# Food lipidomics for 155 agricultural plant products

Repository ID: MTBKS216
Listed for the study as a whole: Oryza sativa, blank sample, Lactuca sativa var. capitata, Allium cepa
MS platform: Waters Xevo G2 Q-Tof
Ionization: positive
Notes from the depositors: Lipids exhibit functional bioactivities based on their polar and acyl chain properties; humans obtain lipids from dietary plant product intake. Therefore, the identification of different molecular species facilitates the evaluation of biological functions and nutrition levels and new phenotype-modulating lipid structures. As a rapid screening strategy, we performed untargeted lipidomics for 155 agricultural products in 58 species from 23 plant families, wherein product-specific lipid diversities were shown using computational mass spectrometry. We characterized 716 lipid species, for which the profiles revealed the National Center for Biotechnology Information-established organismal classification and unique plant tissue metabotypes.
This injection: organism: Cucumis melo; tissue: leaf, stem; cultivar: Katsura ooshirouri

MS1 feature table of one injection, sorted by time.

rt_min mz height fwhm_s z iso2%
10.48 1017.7227 3.2e2 2 - -
10.49 142.1208 6.4e2 4 - -
10.49 167.0372 4.2e2 2 - -
10.49 156.1184 3.7e2 2 - -
10.49 886.8270 1.4e3 5 1 -
10.49 190.9576 8.3e2 8 - -
10.49 953.8569 4.7e2 1 - -
10.49 912.8648 4.0e2 2 - -
10.49 156.1113 3.4e2 2 - -
10.49 955.8854 3.1e2 3 - -
10.49 1002.9204 3.1e2 2 - -
10.50 914.8763 3.7e2 2 - -
10.50 155.1188 4.4e2 5 - -
10.51 986.9175 5.5e2 3 - -
10.51 894.5595 4.9e2 2 - -
10.51 1036.9154 3.4e2 2 - -
10.51 690.5032 6.1e2 5 - -
10.51 953.8795 3.2e2 3 - -
10.51 948.8862 3.0e2 7 - -
10.52 893.5254 6.7e2 2 - -
10.52 188.9561 6.0e2 2 - -
10.52 928.8895 7.2e2 1 - -
10.52 171.1313 5.3e2 3 - -
10.52 450.3482 3.5e2 3 - -
10.53 155.1149 9.0e2 2 - -
10.53 392.2948 5.4e2 2 - -
10.53 688.4710 6.1e2 3 - -
10.53 756.5497 4.8e2 7 - -
10.54 914.8712 1.3e3 5 - -
10.54 894.5330 5.0e2 5 - -
10.54 758.5616 3.7e2 3 - -
10.54 171.1474 6.4e2 4 - -
10.54 716.5163 5.4e2 4 - -
10.54 392.2849 5.1e2 2 - -
10.54 922.8566 4.5e2 2 - -
10.54 715.5039 3.9e2 2 - -
10.55 147.9313 9.1e2 11 - -
10.55 170.1528 4.7e2 4 - -
10.55 338.3367 4.4e2 2 - -
10.55 689.4892 4.1e2 7 - -
10.55 183.1471 1.2e3 3 - -
10.55 188.9604 1.0e3 2 - -
10.55 536.4336 6.3e2 5 - -
10.55 207.1574 4.4e2 2 - -
10.56 712.4996 5.1e2 2 - -
10.56 112.1123 3.1e2 4 - -
10.57 915.8754 7.8e2 5 - -
10.57 893.5373 7.0e2 4 - -
10.57 279.1542 6.6e2 3 - -
10.57 156.1379 4.1e2 3 - -
10.57 710.4690 3.5e2 5 - -
10.57 894.5620 3.3e2 2 - -
10.58 916.8629 5.3e2 3 - -
10.58 892.5333 3.9e2 3 - -
10.58 149.0236 9.4e2 13 - -
10.58 987.9102 6.2e2 6 1 -
10.58 158.1488 4.6e2 3 - -
10.59 338.3417 3.5e2 4 - -
10.59 129.1022 7.2e2 2 - -
10.59 392.2930 5.3e2 2 - -
10.59 987.9281 4.9e2 3 - -
10.59 893.5525 4.5e2 1 - -
10.59 279.1595 4.3e2 3 - -
10.60 183.1506 6.5e2 7 - -
10.60 301.2172 4.5e2 2 - -
10.60 427.3783 6.5e2 5 - -
10.60 756.5635 5.6e2 2 - -
10.60 872.5738 4.7e2 3 - -
10.60 1021.9624 4.4e2 3 - -
10.61 986.9147 9.3e2 6 - -
10.61 893.5341 7.3e2 4 - -
10.61 171.1510 5.7e2 3 - -
10.61 121.1182 3.3e2 2 - -
10.62 1019.9106 5.2e2 2 1 -
10.62 894.5563 4.0e2 3 - -
10.62 1020.9440 6.5e2 4 1 -
10.62 1012.9312 5.5e2 2 - -
10.62 139.1223 5.1e2 4 - -
10.62 392.2874 4.9e2 3 - -
10.62 207.1587 4.4e2 2 - -
10.62 757.5786 3.3e2 2 - -
10.62 907.5132 3.1e2 4 - -
10.63 125.1065 7.4e2 3 - -
10.63 199.1628 5.5e2 2 - -
10.63 936.9024 4.5e2 3 - -
10.63 1009.9240 3.3e2 1 - -
10.64 149.0209 1.2e3 2 - -
10.64 1587.4785 4.2e2 2 - -
10.65 1007.9313 8.1e2 3 - -
10.65 251.1882 3.8e2 3 - -
10.65 1009.9469 6.5e2 3 - -
10.65 188.9621 4.8e2 2 - -
10.65 137.1055 3.3e2 3 - -
10.66 690.5008 5.0e2 2 - -
10.66 758.5657 4.9e2 4 1 -
10.66 1056.7564 3.7e2 1 - -
10.66 688.4943 8.5e2 7 - -
10.66 155.1191 5.7e2 2 - -
10.66 913.8500 5.1e2 2 - -
10.66 980.9009 4.9e2 3 - -
10.66 188.9503 4.9e2 3 - -
10.66 1055.7874 4.4e2 3 - -
10.67 712.4902 5.1e2 3 - -
10.67 129.1017 4.7e2 6 - -
10.67 716.5212 4.0e2 1 - -
10.68 1057.8043 5.9e2 3 - -
10.68 207.1598 5.1e2 1 - -
10.68 142.1216 4.8e2 3 - -
10.68 1009.9141 4.7e2 3 - -
10.68 974.9185 4.6e2 4 1 -
10.68 810.7550 3.1e2 4 - -
10.68 409.3811 5.4e2 5 - -
10.68 1205.0620 3.3e2 2 - -
10.68 1057.7502 3.2e2 2 - -
10.68 994.9321 3.1e2 6 - -
10.69 125.1098 5.2e2 3 - -
10.69 198.1590 3.2e2 2 - -
10.69 758.5700 3.1e2 2 - -
10.69 693.4236 5.7e2 1 - -
10.69 170.1543 4.7e2 4 - -
10.69 410.3837 4.2e2 1 - -
10.69 301.2329 3.9e2 3 - -
10.70 149.0271 8.6e2 1 - -
10.70 872.5863 4.8e2 6 - -
10.70 537.4461 3.1e2 3 - -
10.70 894.5372 3.1e2 3 - -
10.70 151.1197 6.7e2 2 - -
10.70 392.2838 5.8e2 3 - -
10.70 128.1103 5.6e2 4 - -
10.70 536.4413 5.0e2 2 - -
10.70 1055.8095 3.8e2 2 - -
10.70 690.5225 3.5e2 2 - -
10.70 1055.7531 3.0e2 2 - -
10.71 279.1593 3.3e2 3 - -
10.71 114.0910 9.7e2 4 - -
10.71 121.1229 3.0e2 1 - -
10.72 913.8786 1.3e3 5 - -
10.72 149.9313 1.1e3 33 - -
10.72 714.5079 7.2e2 2 - -
10.72 689.5001 4.8e2 2 - -
10.72 937.8901 3.5e2 3 - -
10.72 199.1725 5.2e2 5 - -
10.72 392.2913 5.0e2 5 - -
10.72 207.1643 4.2e2 2 - -
10.72 301.2246 3.9e2 2 - -
10.73 147.9315 1.2e3 8 - -
10.73 967.9179 1.1e3 1 - -
10.73 139.1251 4.9e2 2 - -
10.73 112.1117 3.7e2 3 - -
10.73 155.1158 7.1e2 5 - -
10.73 409.3771 4.8e2 1 - -
10.75 1127.0623 6.3e2 3 - -
10.75 671.4786 4.5e2 1 - -
10.75 712.4802 4.1e2 2 - -
10.75 714.5018 3.7e2 2 1 -
10.75 129.0960 5.5e2 2 - -
10.75 864.8514 3.6e2 5 - -
10.75 149.0231 1.1e3 5 - -
10.75 207.1566 5.0e2 4 - -
10.75 693.4367 3.7e2 4 - -
10.76 872.5800 7.3e2 3 - -
10.76 171.1349 4.2e2 2 - -
10.76 688.5048 7.0e2 1 - -
10.76 409.3839 6.7e2 3 - -
10.76 894.5515 5.3e2 3 - -
10.76 156.1351 4.2e2 2 - -
10.76 937.9118 4.0e2 4 1 -
10.77 962.9068 4.0e2 2 - -
10.77 129.1053 3.3e2 4 - -
10.77 338.3378 5.1e2 3 - -
10.78 170.1279 1.2e3 5 - -
10.79 892.5349 3.5e2 1 - -
10.79 171.1509 3.4e2 3 - -
10.79 688.4893 9.8e2 3 - -
10.79 962.8854 5.8e2 2 - -
10.79 744.7576 5.2e2 2 - -
10.79 142.1237 4.8e2 5 - -
10.79 872.5609 4.3e2 3 - -
10.79 695.4594 4.1e2 3 - -
10.79 710.4783 3.4e2 4 - -
10.79 338.3474 3.2e2 2 - -
10.80 871.5871 7.2e2 1 - -
10.80 427.3719 6.6e2 2 - -
10.80 450.3627 4.7e2 5 - -
10.80 198.1581 4.6e2 2 - -
10.80 199.1686 3.8e2 6 - -
10.80 1004.9510 3.7e2 3 - -
10.80 1039.9518 3.5e2 2 - -
10.81 392.2847 6.6e2 6 - -
10.81 693.4563 4.1e2 2 1 39
10.81 717.4578 3.7e2 2 - -
10.81 419.3273 3.0e2 2 - -
10.81 1127.0478 3.0e2 2 - -
10.81 690.5016 7.3e2 3 - -
10.81 129.0989 5.6e2 2 - -
10.81 171.1478 5.5e2 3 - -
10.81 962.9051 3.9e2 2 - -
10.82 151.1218 4.8e2 4 - -
10.82 893.5602 3.7e2 3 - -
10.82 279.1553 5.0e2 3 - -
10.82 207.1636 4.1e2 2 - -
10.82 171.1419 4.0e2 2 - -
10.82 712.4800 4.3e2 3 - -
10.82 279.1672 4.0e2 2 - -
10.83 114.0933 8.8e2 2 - -
10.83 978.8578 5.4e2 1 - -
10.83 427.3792 5.5e2 8 - -
10.83 710.4810 4.2e2 3 - -
10.84 171.1508 6.0e2 2 - -
10.84 142.1275 4.5e2 2 - -
10.84 217.1048 4.0e2 2 - -
10.85 139.1237 6.3e2 4 - -
10.85 914.8968 5.6e2 4 - -
10.85 137.1037 4.3e2 1 - -
10.85 690.5136 7.3e2 4 - -
10.85 758.5699 3.2e2 2 1 -
10.86 155.1189 5.0e2 5 - -
10.86 167.0332 3.5e2 1 - -
10.86 693.4469 3.5e2 5 - -
10.86 871.5766 1.1e3 4 1 -
10.87 147.9306 9.6e2 1 - -
10.87 207.1605 4.6e2 5 - -
10.87 112.1106 3.4e2 3 - -
10.88 893.5473 5.8e2 7 - -
10.88 712.4942 5.3e2 3 - -
10.88 871.5608 5.0e2 3 - -
10.88 128.1017 4.5e2 1 - -
10.88 170.1300 1.2e3 2 - -
10.89 872.5844 6.3e2 5 - -
10.89 338.3419 4.8e2 2 - -
10.89 279.1600 3.5e2 2 - -
10.90 128.1072 1.3e3 13 - -
10.90 537.4324 3.2e2 1 - -
10.90 893.5376 6.6e2 2 1 42
10.90 536.4401 6.3e2 2 - -
10.90 158.1542 4.6e2 2 - -
10.90 167.0350 3.4e2 2 - -
10.91 129.1029 5.3e2 7 - -
10.91 988.9172 5.2e2 3 - -
10.91 871.5945 4.7e2 4 - -
10.91 1135.8236 6.5e2 6 - -
10.91 142.1209 4.3e2 6 - -
10.91 717.4371 3.1e2 3 - -
10.92 170.1272 1.2e3 9 - -
10.92 689.4858 5.2e2 4 - -
10.92 151.1235 6.6e2 3 - -
10.92 207.1655 3.1e2 5 - -
10.93 1047.9762 4.4e2 5 - -
10.93 1088.9972 4.3e2 2 - -
10.93 995.9463 3.6e2 3 - -
10.93 688.5143 3.0e2 3 - -
10.93 1134.8076 5.8e2 2 - -
10.93 758.5665 3.9e2 2 - -
10.93 1115.0033 3.2e2 2 - -
10.94 872.5721 6.1e2 5 - -
10.94 1162.0355 5.9e2 3 - -
10.94 1134.8343 4.7e2 4 - -
10.94 1136.8313 4.6e2 6 - -
10.94 693.4373 4.1e2 1 - -
10.94 894.5386 3.5e2 1 - -
10.94 950.9069 3.3e2 2 - -
10.94 155.1153 6.7e2 4 - -
10.94 905.8915 4.9e2 2 - -
10.95 128.1069 1.1e3 9 - -
10.95 279.1549 1.0e3 2 - -
10.95 1045.7517 6.0e2 2 - -
10.95 982.9228 4.7e2 2 - -
10.96 1087.9775 1.2e3 3 - -
10.96 188.9574 1.1e3 19 - -
10.96 183.1494 1.0e3 18 - -
10.96 996.9259 9.1e2 2 - -
10.96 1133.8124 5.4e2 4 - -
10.96 998.9419 4.5e2 3 - -
10.96 158.1555 4.5e2 3 - -
10.96 450.3694 3.4e2 3 - -
10.96 1049.9038 7.6e2 2 - -
10.96 926.9040 6.9e2 2 - -
10.96 450.3524 4.4e2 3 - -
10.97 997.9505 8.2e2 3 - -
10.97 171.1441 5.6e2 2 - -
10.97 151.1203 4.7e2 2 - -
10.97 1073.9724 4.7e2 2 - -
10.97 156.1335 3.7e2 3 - -
10.97 1085.9726 1.4e3 5 - -
10.97 950.9213 4.3e2 2 - -
10.97 338.3404 3.8e2 2 - -
10.98 927.9135 3.7e2 2 - -
10.98 926.8839 5.5e2 2 - -
10.98 1043.7703 4.3e2 3 - -
10.98 1073.0025 3.6e2 1 - -
10.99 982.9347 8.0e2 2 - -
10.99 1045.7968 5.6e2 2 1 -
10.99 1133.8326 5.3e2 2 - -
10.99 693.4640 3.7e2 3 - -
10.99 995.8939 3.2e2 3 - -
10.99 914.8708 5.3e2 2 - -
11.00 170.1303 1.5e3 4 - -
11.00 688.4881 9.0e2 2 - -
11.00 871.5781 8.1e2 2 - -
11.00 957.9057 6.0e2 4 - -
11.00 156.1384 3.9e2 8 - -
11.00 904.8827 1.1e3 6 1 -
11.00 139.1247 4.6e2 2 - -
11.00 536.4316 4.4e2 2 - -
11.00 171.1327 3.3e2 2 - -
11.00 914.9010 7.2e2 1 - -
11.00 392.2947 4.8e2 3 - -
11.00 170.1524 3.1e2 7 - -
11.00 915.8734 3.0e2 3 - -
11.01 155.1226 4.5e2 2 - -
11.01 199.1718 3.5e2 2 - -
11.01 895.5555 3.5e2 1 - -
11.02 149.9336 7.3e2 2 - -
11.02 996.9207 9.1e2 2 - -
11.02 980.9009 5.5e2 1 - -
11.03 995.9309 9.8e2 1 1 -
11.03 190.9573 8.8e2 14 - -
11.03 279.1656 3.9e2 2 - -
11.03 871.5656 7.9e2 8 - -
11.03 171.1531 3.9e2 4 - -
11.03 183.1504 7.9e2 3 - -
11.03 871.5801 7.0e2 3 - -
11.03 981.8996 5.9e2 2 - -
11.03 712.4962 4.8e2 3 - -
11.04 129.1016 5.8e2 4 - -
11.04 1046.9297 5.3e2 2 - -
11.04 914.8577 4.2e2 3 1 -
11.04 170.1544 3.3e2 5 - -
11.04 536.4503 7.2e2 2 - -
11.04 980.9201 5.7e2 3 - -
11.04 171.1489 5.0e2 4 - -
11.04 209.0885 3.4e2 2 - -
11.05 147.9319 1.3e3 16 - -
11.05 905.9108 5.8e2 2 - -
11.05 894.5475 4.5e2 7 - -
11.05 118.0867 3.7e2 3 - -
11.05 183.1464 6.8e2 2 - -
11.05 207.1626 4.3e2 2 - -
11.06 155.1181 6.4e2 10 - -
11.06 690.4967 4.1e2 3 - -
11.07 536.4354 4.2e2 2 - -
11.07 171.1537 3.8e2 2 - -
11.07 427.3738 5.5e2 9 - -
11.07 872.5973 3.3e2 3 - -
11.08 241.1966 4.9e2 2 - -
11.09 183.1495 9.6e2 5 - -
11.09 1248.0416 3.8e2 2 - -
11.10 1014.9335 4.4e2 1 - -
11.11 892.5170 3.1e2 2 - -
11.11 690.5045 7.1e2 6 - -
11.11 537.4390 4.1e2 3 - -
11.12 391.2849 1.5e3 2 - -
11.12 994.9541 3.7e2 2 - -
11.12 190.9580 7.5e2 7 - -
11.12 139.1188 3.5e2 2 - -
11.12 118.0847 3.2e2 1 - -
11.13 199.1704 7.6e2 3 - -
11.14 139.1235 5.4e2 3 - -
11.14 188.9585 9.4e2 13 - -
11.14 301.2120 6.1e2 4 - -
11.15 715.4321 3.3e2 3 - -
11.15 436.3371 6.1e2 2 - -
11.15 1015.9428 3.5e2 3 - -
11.16 995.9318 1.1e3 2 - -
11.16 871.5469 7.4e2 2 1 -
11.16 710.4884 5.0e2 2 - -
11.17 151.1226 6.2e2 2 - -
11.17 894.5424 5.0e2 7 - -
11.17 450.3595 4.6e2 2 - -
11.17 1037.9943 3.5e2 2 - -
11.17 142.1251 4.5e2 3 - -
11.17 156.1382 4.2e2 3 - -
11.17 279.1579 4.0e2 3 - -
11.18 114.0902 8.5e2 3 - -
11.18 872.5731 4.6e2 4 - -
11.18 171.1480 5.6e2 5 - -
11.18 392.2912 5.3e2 3 - -
11.18 1035.9571 4.5e2 3 - -
11.18 155.1193 3.9e2 3 - -
11.18 167.0337 3.7e2 3 - -
11.18 995.9400 1.4e3 5 - -
11.18 190.9552 7.2e2 3 - -
11.18 183.1481 6.9e2 3 - -
11.19 149.9310 1.2e3 23 - -
11.19 149.0234 1.1e3 12 - -
11.19 688.4908 9.2e2 14 - -
11.19 996.9575 7.2e2 1 - -
11.19 689.5069 3.8e2 2 - -
11.19 1037.9683 3.3e2 4 - -
11.20 893.5395 7.8e2 7 - -
11.20 690.5141 6.0e2 2 - -
11.20 1035.9339 7.4e2 2 1 -
11.20 450.3670 5.8e2 2 - -
11.20 758.5666 4.8e2 2 - -
11.20 892.5276 4.5e2 2 - -
11.20 717.4377 3.2e2 2 - -
11.21 392.2844 5.1e2 6 - -
11.22 968.9453 5.0e2 2 - -
11.22 301.2167 4.5e2 2 - -
11.22 151.1200 3.6e2 3 - -
